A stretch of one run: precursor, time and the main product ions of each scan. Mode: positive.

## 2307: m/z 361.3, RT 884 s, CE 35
m/z 230.3; 30 | 231.2; 487 | 273.3; 96 | 301.2; 1000

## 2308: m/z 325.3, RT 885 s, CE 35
m/z 210.2; 308 | 238.3; 94 | 266.2; 1000

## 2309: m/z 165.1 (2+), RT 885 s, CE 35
m/z 59.1; 524 | 60.2; 666 | 61.1; 219 | 123.2; 71 | 137.1; 58 | 147.1; 109 | 185.3; 67 | 214.2; 63 | 226.2; 178 | 227.3; 678 | 228.2; 65 | 254.4; 318 | 255.2; 1000 | 256.3; 146 | 268.3; 80 | 269.3; 445 | 270.3; 214 | 271.3; 68

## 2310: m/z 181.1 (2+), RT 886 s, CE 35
m/z 59.1; 34 | 60.1; 52 | 61.2; 32 | 72.0; 32 | 73.0; 420 | 140.1; 73 | 157.0; 447 | 157.8; 37 | 163.2; 31 | 172.1; 168 | 225.3; 35 | 272.2; 32 | 273.2; 114 | 288.1; 238 | 289.3; 1000 | 290.3; 77 | 301.3; 74

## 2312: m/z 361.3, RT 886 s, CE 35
m/z 230.4; 184 | 231.2; 497 | 232.2; 56 | 272.4; 36 | 273.3; 87 | 300.2; 249 | 301.2; 1000 | 302.3; 152

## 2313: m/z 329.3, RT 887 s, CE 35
m/z 213.2; 311 | 241.4; 85 | 269.2; 1000

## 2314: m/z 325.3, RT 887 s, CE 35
m/z 210.2; 304 | 238.3; 75 | 266.2; 1000

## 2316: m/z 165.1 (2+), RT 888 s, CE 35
m/z 59.1; 454 | 60.0; 679 | 61.1; 222 | 123.1; 102 | 135.2; 80 | 137.0; 63 | 147.1; 110 | 213.2; 60 | 214.2; 64 | 226.1; 206 | 227.2; 727 | 228.3; 60 | 254.2; 214 | 255.3; 1000 | 256.4; 122 | 268.3; 107 | 269.3; 364 | 270.4; 144

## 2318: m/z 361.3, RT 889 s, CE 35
m/z 230.2; 131 | 231.2; 509 | 232.2; 56 | 273.3; 87 | 300.2; 238 | 301.2; 1000 | 302.2; 145

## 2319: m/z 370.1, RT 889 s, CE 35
m/z 316.8; 49 | 334.9; 345 | 352.2; 145 | 352.9; 1000

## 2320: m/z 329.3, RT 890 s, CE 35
m/z 213.2; 311 | 241.4; 90 | 269.2; 1000

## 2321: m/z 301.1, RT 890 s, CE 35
m/z 195.0; 918 | 231.2; 39 | 239.0; 75 | 241.1; 52 | 252.3; 40 | 253.3; 272 | 257.1; 153 | 283.1; 1000

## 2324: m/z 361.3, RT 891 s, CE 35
m/z 230.1; 133 | 231.2; 549 | 232.2; 61 | 273.2; 97 | 300.3; 268 | 301.2; 1000 | 302.3; 164

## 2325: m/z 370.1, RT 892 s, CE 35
m/z 316.8; 38 | 334.2; 36 | 334.9; 274 | 352.8; 1000

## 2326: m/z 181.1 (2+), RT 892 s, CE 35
m/z 59.1; 35 | 60.1; 56 | 61.1; 32 | 72.2; 43 | 73.1; 458 | 139.9; 75 | 149.9; 31 | 157.1; 464 | 157.7; 38 | 172.2; 72 | 225.3; 38 | 241.3; 35 | 273.3; 102 | 288.4; 314 | 289.3; 1000 | 290.2; 94 | 301.2; 51

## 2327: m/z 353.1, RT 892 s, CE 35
m/z 230.4; 44 | 231.2; 121 | 248.9; 67 | 311.4; 42 | 312.1; 63 | 316.3; 36 | 317.0; 162 | 334.3; 86 | 335.0; 1000 | 337.3; 37

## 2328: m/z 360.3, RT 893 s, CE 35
m/z 230.1; 523 | 231.2; 121 | 272.3; 99 | 300.2; 1000 | 301.2; 225

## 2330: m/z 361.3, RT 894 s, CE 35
m/z 230.2; 120 | 231.2; 583 | 232.3; 66 | 272.4; 43 | 273.2; 91 | 300.2; 281 | 301.2; 1000 | 302.2; 171

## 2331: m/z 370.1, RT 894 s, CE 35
m/z 316.9; 38 | 334.3; 49 | 334.9; 284 | 352.1; 117 | 352.9; 1000

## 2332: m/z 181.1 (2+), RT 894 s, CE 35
m/z 60.1; 50 | 61.1; 38 | 72.1; 32 | 73.1; 363 | 140.1; 92 | 157.1; 439 | 157.8; 41 | 163.1; 31 | 172.1; 80 | 225.2; 37 | 273.2; 83 | 288.2; 201 | 289.3; 1000 | 290.3; 88 | 301.2; 49

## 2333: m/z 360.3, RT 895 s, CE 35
m/z 230.1; 501 | 231.2; 128 | 272.2; 95 | 300.2; 1000 | 301.2; 178

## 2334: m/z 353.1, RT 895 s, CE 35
m/z 231.0; 176 | 235.2; 31 | 249.0; 45 | 307.1; 44 | 308.1; 56 | 309.0; 69 | 311.9; 234 | 316.4; 63 | 317.1; 146 | 329.1; 42 | 333.6; 31 | 334.4; 136 | 335.1; 1000 | 337.1; 101 | 344.5; 41

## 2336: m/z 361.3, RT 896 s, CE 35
m/z 230.3; 200 | 231.2; 587 | 232.2; 69 | 273.3; 122 | 300.4; 395 | 301.2; 1000 | 302.3; 187

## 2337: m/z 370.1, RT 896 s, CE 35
m/z 163.1; 42 | 231.1; 55 | 316.7; 41 | 328.8; 44 | 334.4; 68 | 335.1; 312 | 352.1; 117 | 353.0; 1000

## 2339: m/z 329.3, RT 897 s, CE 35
m/z 195.2; 69 | 213.3; 340 | 241.3; 95 | 269.2; 1000 | 311.1; 68

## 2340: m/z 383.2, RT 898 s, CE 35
m/z 220.2; 61 | 221.1; 1000

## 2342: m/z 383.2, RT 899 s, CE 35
m/z 220.2; 634 | 221.2; 1000

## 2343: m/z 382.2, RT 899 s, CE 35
m/z 220.1; 1000

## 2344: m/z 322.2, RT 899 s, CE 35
m/z 277.0; 1000

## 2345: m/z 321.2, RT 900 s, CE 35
m/z 276.1; 1000

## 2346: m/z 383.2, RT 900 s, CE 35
m/z 220.3; 81 | 221.2; 873 | 222.1; 1000

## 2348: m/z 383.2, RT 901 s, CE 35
m/z 220.1; 580 | 221.2; 1000

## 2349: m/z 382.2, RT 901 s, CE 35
m/z 220.1; 1000

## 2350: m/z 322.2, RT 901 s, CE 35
m/z 276.3; 176 | 277.1; 1000

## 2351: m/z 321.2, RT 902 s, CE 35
m/z 276.1; 1000

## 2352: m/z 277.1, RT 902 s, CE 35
m/z 127.1; 45 | 139.1; 214 | 145.2; 31 | 169.0; 380 | 187.0; 1000

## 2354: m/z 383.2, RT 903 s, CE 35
m/z 220.2; 616 | 221.1; 1000

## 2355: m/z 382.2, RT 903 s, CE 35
m/z 220.2; 1000

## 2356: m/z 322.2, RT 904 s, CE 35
m/z 276.3; 184 | 277.1; 1000

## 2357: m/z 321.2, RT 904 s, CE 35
m/z 276.1; 1000

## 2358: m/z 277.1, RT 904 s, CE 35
m/z 127.0; 49 | 139.1; 242 | 145.1; 42 | 169.1; 389 | 187.0; 1000

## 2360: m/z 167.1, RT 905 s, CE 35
m/z 120.1; 422 | 121.1; 1000 | 122.1; 81 | 149.0; 79

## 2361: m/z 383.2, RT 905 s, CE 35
m/z 221.1; 1000

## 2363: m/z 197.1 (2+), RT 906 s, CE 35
m/z 59.1; 213 | 60.1; 208 | 61.1; 139 | 107.1; 714 | 129.2; 197 | 219.2; 60 | 226.2; 138 | 227.3; 430 | 235.3; 125 | 263.2; 58 | 304.3; 328 | 305.3; 1000 | 306.2; 150 | 319.3; 57 | 321.3; 55 | 332.2; 192 | 333.3; 461 | 334.3; 95

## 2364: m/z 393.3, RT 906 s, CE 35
m/z 262.3; 135 | 263.2; 612 | 305.3; 132 | 332.3; 221 | 333.3; 1000

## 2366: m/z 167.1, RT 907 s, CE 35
m/z 120.1; 419 | 121.1; 1000 | 122.1; 78 | 149.0; 68

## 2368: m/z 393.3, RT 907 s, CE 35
m/z 262.4; 116 | 263.2; 606 | 305.3; 134 | 332.3; 192 | 333.3; 1000

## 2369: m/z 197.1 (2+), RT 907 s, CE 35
m/z 59.0; 231 | 60.1; 211 | 61.1; 127 | 107.0; 770 | 108.1; 60 | 128.0; 74 | 129.2; 185 | 226.3; 161 | 227.2; 433 | 228.3; 57 | 235.2; 107 | 304.2; 355 | 305.3; 1000 | 306.3; 162 | 319.3; 68 | 332.4; 180 | 333.3; 460 | 334.2; 129

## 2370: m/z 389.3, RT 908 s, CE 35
m/z 260.2; 608 | 302.3; 119 | 330.2; 1000

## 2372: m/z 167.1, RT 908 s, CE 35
m/z 120.1; 404 | 121.1; 1000 | 122.2; 76 | 149.1; 55

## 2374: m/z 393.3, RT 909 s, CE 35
m/z 262.2; 141 | 263.2; 656 | 304.3; 40 | 305.4; 127 | 332.4; 340 | 333.3; 1000

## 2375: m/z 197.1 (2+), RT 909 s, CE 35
m/z 59.1; 171 | 60.0; 174 | 61.1; 139 | 107.1; 691 | 108.1; 61 | 128.2; 58 | 129.1; 198 | 226.1; 142 | 227.2; 476 | 228.3; 58 | 235.2; 101 | 304.2; 295 | 305.2; 1000 | 306.3; 139 | 321.3; 58 | 332.2; 133 | 333.3; 428 | 334.4; 139

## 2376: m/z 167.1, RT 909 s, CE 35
m/z 121.1; 119 | 122.1; 1000 | 150.0; 49

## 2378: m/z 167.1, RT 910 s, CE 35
m/z 120.2; 504 | 121.1; 1000 | 122.1; 85 | 149.0; 74

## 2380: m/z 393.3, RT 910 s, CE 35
m/z 262.2; 118 | 263.2; 559 | 305.3; 115 | 332.2; 184 | 333.2; 1000

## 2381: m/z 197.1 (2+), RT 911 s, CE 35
m/z 59.0; 210 | 60.1; 210 | 61.2; 186 | 107.1; 867 | 108.1; 74 | 128.2; 69 | 129.2; 201 | 167.1; 76 | 226.5; 275 | 227.2; 468 | 235.2; 109 | 304.4; 542 | 305.2; 1000 | 306.3; 181 | 319.3; 105 | 332.3; 207 | 333.3; 470 | 334.2; 171

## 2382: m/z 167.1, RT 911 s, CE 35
m/z 121.3; 193 | 122.1; 1000 | 150.0; 64

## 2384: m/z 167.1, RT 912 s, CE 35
m/z 120.1; 414 | 121.1; 1000 | 122.1; 62 | 149.0; 77

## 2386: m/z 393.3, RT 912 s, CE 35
m/z 262.2; 119 | 263.2; 588 | 305.3; 115 | 332.2; 197 | 333.3; 1000

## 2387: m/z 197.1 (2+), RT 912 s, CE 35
m/z 59.0; 170 | 60.1; 150 | 61.1; 139 | 107.1; 708 | 128.2; 55 | 129.1; 188 | 219.3; 57 | 226.4; 229 | 227.2; 429 | 235.2; 87 | 304.3; 345 | 305.3; 1000 | 306.2; 134 | 319.3; 81 | 332.4; 121 | 333.3; 396 | 334.2; 141 | 335.3; 52

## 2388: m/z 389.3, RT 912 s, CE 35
m/z 257.2; 80 | 260.2; 617 | 302.3; 136 | 330.3; 1000

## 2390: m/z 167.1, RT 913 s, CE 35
m/z 120.1; 411 | 121.1; 1000 | 122.1; 74 | 149.0; 73

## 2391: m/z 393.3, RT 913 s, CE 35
m/z 262.2; 113 | 263.2; 592 | 305.3; 122 | 332.2; 165 | 333.3; 1000

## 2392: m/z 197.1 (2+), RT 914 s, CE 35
m/z 59.1; 173 | 60.1; 179 | 61.1; 171 | 107.1; 703 | 128.2; 57 | 129.2; 210 | 226.2; 166 | 227.2; 407 | 228.2; 57 | 235.2; 117 | 304.2; 354 | 305.3; 1000 | 306.3; 159 | 319.3; 72 | 332.4; 184 | 333.3; 381 | 334.2; 128 | 335.4; 61

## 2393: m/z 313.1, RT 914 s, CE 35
m/z 137.2; 83 | 165.1; 218 | 182.2; 43 | 183.1; 1000 | 295.2; 94

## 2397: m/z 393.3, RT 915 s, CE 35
m/z 262.1; 137 | 263.2; 691 | 304.4; 34 | 305.4; 127 | 332.5; 325 | 333.3; 1000

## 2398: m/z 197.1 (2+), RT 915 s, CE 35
m/z 59.1; 238 | 60.1; 188 | 61.1; 161 | 107.1; 807 | 108.1; 66 | 128.2; 68 | 129.2; 189 | 226.3; 207 | 227.2; 529 | 235.3; 106 | 304.3; 349 | 305.3; 1000 | 306.3; 182 | 319.3; 95 | 332.5; 202 | 333.3; 372 | 334.3; 190 | 335.4; 62

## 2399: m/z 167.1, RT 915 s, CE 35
m/z 121.1; 1000 | 149.1; 55

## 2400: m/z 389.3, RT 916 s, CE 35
m/z 257.1; 65 | 260.2; 612 | 302.3; 117 | 330.2; 1000

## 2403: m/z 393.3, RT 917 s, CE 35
m/z 262.2; 179 | 263.2; 668 | 304.4; 39 | 305.3; 134 | 332.4; 382 | 333.3; 1000

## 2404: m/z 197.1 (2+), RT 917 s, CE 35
m/z 59.1; 278 | 60.1; 214 | 61.1; 194 | 107.1; 832 | 128.1; 83 | 129.2; 186 | 179.2; 76 | 219.3; 79 | 226.2; 201 | 227.2; 530 | 235.3; 103 | 304.5; 503 | 305.2; 1000 | 306.2; 203 | 319.3; 97 | 332.3; 148 | 333.3; 538 | 334.3; 122

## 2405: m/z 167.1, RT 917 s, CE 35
m/z 121.1; 1000 | 149.1; 57

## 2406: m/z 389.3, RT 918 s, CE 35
m/z 257.1; 79 | 260.2; 588 | 302.3; 152 | 330.3; 1000

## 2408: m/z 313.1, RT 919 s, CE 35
m/z 137.1; 97 | 165.1; 260 | 182.2; 246 | 183.1; 1000 | 184.1; 94 | 276.9; 109 | 295.1; 115

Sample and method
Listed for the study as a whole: Physcomitrium patens, blank sample
Acquired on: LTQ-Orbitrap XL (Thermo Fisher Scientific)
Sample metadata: tissue: gametophore; treatment: 15N treatment; strain: Gransden
Data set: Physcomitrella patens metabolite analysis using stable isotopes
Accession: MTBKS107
